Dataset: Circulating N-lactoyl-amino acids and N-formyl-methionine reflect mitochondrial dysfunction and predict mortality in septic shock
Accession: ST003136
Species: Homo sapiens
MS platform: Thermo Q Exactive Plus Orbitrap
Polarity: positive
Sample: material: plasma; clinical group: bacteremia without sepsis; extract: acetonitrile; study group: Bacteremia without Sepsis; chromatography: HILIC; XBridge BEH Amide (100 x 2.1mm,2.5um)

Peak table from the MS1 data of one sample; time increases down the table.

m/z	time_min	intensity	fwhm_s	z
124.083	1.76	1.2e5	7	-
508.340	1.76	1.1e5	7	-
847.756	1.76	4.7e4	19	-
243.134	1.76	4.4e4	49	-
482.324	1.78	7.8e5	7	1
502.292	1.78	6.3e5	6	1
482.360	1.78	5.5e5	6	1
480.309	1.78	4.0e5	6	1
846.753	1.78	5.0e4	22	-
170.117	1.78	3.7e4	16	-
330.263	1.80	1.8e5	8	-
195.113	1.80	1.7e5	11	-
872.769	1.80	1.2e5	24	1
300.199	1.80	1.1e5	36	-
154.086	1.80	9.1e4	22	-
341.251	1.80	6.3e4	7	-
500.275	1.80	5.2e4	6	-
196.144	1.80	5.1e4	32	-
898.783	1.80	5.0e4	32	1
185.092	1.80	4.9e4	10	-
484.300	1.80	3.8e4	11	-
124.039	1.80	3.6e4	83	-
675.543	1.82	8.5e5	6	-
478.292	1.82	6.9e5	7	1
145.076	1.82	1.6e5	16	-
111.055	1.82	1.5e5	22	-
175.034	1.82	1.0e5	11	-
900.799	1.82	6.2e4	29	-
502.310	1.82	5.3e4	9	-
97.076	1.82	4.7e4	91	-
138.074	1.82	4.3e4	32	-
279.159	1.82	4.2e4	88	-
288.038	1.82	4.0e4	11	-
329.005	1.82	3.7e4	50	-
468.308	1.84	6.7e5	7	1
218.092	1.84	6.7e5	15	1
454.292	1.84	5.3e5	6	1
346.156	1.84	4.8e5	11	1
518.336	1.84	4.7e5	6	-
144.102	1.84	3.9e5	8	-
522.286	1.84	2.8e5	16	1
874.784	1.84	2.6e5	39	1
339.201	1.84	2.4e5	16	1
102.055	1.84	1.1e5	11	-
848.769	1.84	1.0e5	34	-
166.032	1.84	7.7e4	17	-
538.260	1.84	6.7e4	13	-
182.069	1.84	6.5e4	10	-
605.236	1.84	5.9e4	10	-
603.534	1.84	5.2e4	5	-
356.227	1.84	4.4e4	8	-
141.102	1.84	4.2e4	5	-
382.370	1.86	8.2e5	10	-
361.183	1.86	3.0e5	12	1
185.103	1.86	2.7e5	12	1
115.050	1.86	8.6e4	12	-
877.804	1.86	8.5e4	36	-
333.075	1.86	7.0e4	10	-
201.033	1.86	5.6e4	10	-
149.071	1.86	5.2e4	32	-
349.139	1.86	4.0e4	18	-
101.073	1.86	3.9e4	5	-
916.814	1.86	3.7e4	31	-
217.107	1.86	3.7e4	17	-
223.133	1.86	3.7e4	5	-
641.307	1.86	3.4e4	11	-
397.159	1.88	1.3e5	12	-
100.077	1.88	1.1e5	11	-
141.066	1.88	8.9e4	13	-
404.209	1.88	7.2e4	11	-
375.177	1.88	6.7e4	17	-
214.141	1.88	6.3e4	10	-
170.071	1.88	5.0e4	20	-
188.092	1.88	4.5e4	10	-
174.149	1.88	4.4e4	18	-
723.540	1.88	4.4e4	15	-
269.113	1.88	4.0e4	10	-
271.151	1.88	3.5e4	7	-
190.090	1.90	8.3e4	11	-
126.012	1.90	8.3e4	12	-
246.067	1.90	4.2e4	10	-
876.799	1.92	1.6e5	39	-
235.080	1.92	1.2e5	10	-
132.068	1.92	1.1e5	15	-
199.144	1.92	8.7e4	12	-
915.810	1.92	6.2e4	21	-
313.154	1.92	5.7e4	26	-
183.065	1.92	5.1e4	10	-
362.114	1.92	5.1e4	15	-
902.814	1.92	4.4e4	39	-
198.112	1.92	4.1e4	10	-
328.230	1.92	4.1e4	10	-
797.527	1.92	3.6e4	9	-
223.053	1.94	7.8e5	18	1
283.122	1.94	2.0e5	12	-
224.061	1.94	1.2e5	12	-
208.057	1.94	1.1e5	13	-
337.142	1.94	7.4e4	49	-
849.772	1.94	7.3e4	34	1
168.065	1.94	6.0e4	20	-
177.039	1.94	5.5e4	7	-
544.268	1.94	4.9e4	15	-
798.538	1.94	4.8e4	5	-
181.043	1.94	4.7e4	13	-
256.175	1.94	4.6e4	12	-
917.825	1.94	4.3e4	31	-
89.071	1.94	4.0e4	87	-
251.054	1.94	4.0e4	9	-
388.254	1.94	3.9e4	14	-
805.553	1.94	3.7e4	7	-
195.123	1.96	3.2e5	11	-
239.149	1.96	1.4e5	12	-
173.071	1.96	1.3e5	33	-
161.018	1.96	9.3e4	11	-
188.128	1.96	6.3e4	16	-
138.066	1.96	4.2e4	82	-
170.042	1.96	4.1e4	10	-
522.222	1.96	4.0e4	31	-
303.218	1.96	3.7e4	22	-
185.118	1.98	1.6e5	14	-
158.060	1.98	1.4e5	22	-
184.169	1.98	5.8e4	9	-
344.227	1.98	4.7e4	14	-
147.055	1.98	4.1e4	37	-
148.097	1.98	3.4e4	6	-
352.165	1.98	3.4e4	10	-
142.086	2.01	8.4e4	22	-
296.135	2.01	3.8e4	10	-
133.086	2.01	3.6e4	7	-
122.060	2.01	3.6e4	37	-
227.175	2.01	3.4e4	14	-
118.086	2.03	9.1e5	22	1
298.097	2.03	2.5e5	15	1
244.191	2.03	1.2e5	22	-
167.118	2.03	9.4e4	14	-
586.273	2.03	4.0e4	22	-
283.175	2.03	3.6e4	9	-
151.096	2.05	4.4e5	11	1
223.084	2.05	2.9e5	12	1
165.066	2.05	2.6e5	12	-
98.060	2.05	1.7e5	7	-
173.078	2.05	1.0e5	11	-
168.123	2.05	9.8e4	11	-
171.113	2.05	7.5e4	14	-
628.537	2.05	3.8e4	7	-
143.118	2.07	6.7e5	12	1
239.048	2.07	4.8e4	23	-
421.204	2.07	3.7e4	12	-
244.178	2.07	3.3e4	10	-
185.122	2.09	3.8e5	10	-
185.120	2.09	3.3e5	11	-
186.126	2.09	3.0e5	14	-
391.231	2.09	6.4e4	9	-
185.046	2.09	4.9e4	12	-
266.173	2.09	3.5e4	16	-
226.180	2.11	1.4e5	21	-
127.050	2.11	5.1e4	31	-
129.052	2.11	4.9e4	7	-
155.081	2.11	4.3e4	41	-
101.035	2.11	3.6e4	41	-
289.096	2.13	9.0e5	12	1
173.129	2.13	7.0e4	11	-
230.084	2.13	5.1e4	11	-
880.589	2.13	4.3e4	10	-
227.139	2.13	3.8e4	14	-
481.348	2.13	3.4e4	9	-
396.239	2.13	3.3e4	10	-
75.055	2.15	2.0e5	25	-
92.037	2.15	9.3e4	111	-
243.054	2.15	8.1e4	39	-
170.081	2.15	7.7e4	12	-
250.093	2.15	6.7e4	14	-
603.534	2.15	4.9e4	14	-
366.263	2.15	4.0e4	22	-
464.181	2.15	3.9e4	17	-
212.114	2.15	3.9e4	7	-
497.381	2.15	3.7e4	19	-
575.503	2.15	3.7e4	11	-
174.112	2.15	3.7e4	26	-
252.123	2.15	3.4e4	18	-
128.071	2.17	7.9e4	35	-
167.081	2.19	7.2e4	17	-
123.047	2.19	5.7e4	9	-
462.201	2.19	5.2e4	32	-
135.047	2.19	4.0e4	11	-
239.139	2.19	4.0e4	21	-
317.149	2.19	3.9e4	39	-
200.128	2.19	3.7e4	23	-
88.076	2.21	3.9e5	72	-
116.071	2.21	3.7e5	20	1
104.071	2.21	3.5e5	11	-
340.248	2.21	2.4e5	23	-
167.074	2.21	1.9e5	10	-
658.286	2.21	1.7e5	22	1
220.060	2.21	1.4e5	15	-
124.897	2.21	1.4e5	17	-
508.376	2.21	1.2e5	25	-
574.317	2.21	6.5e4	20	-
478.328	2.21	5.9e4	26	-
622.228	2.21	5.6e4	12	-
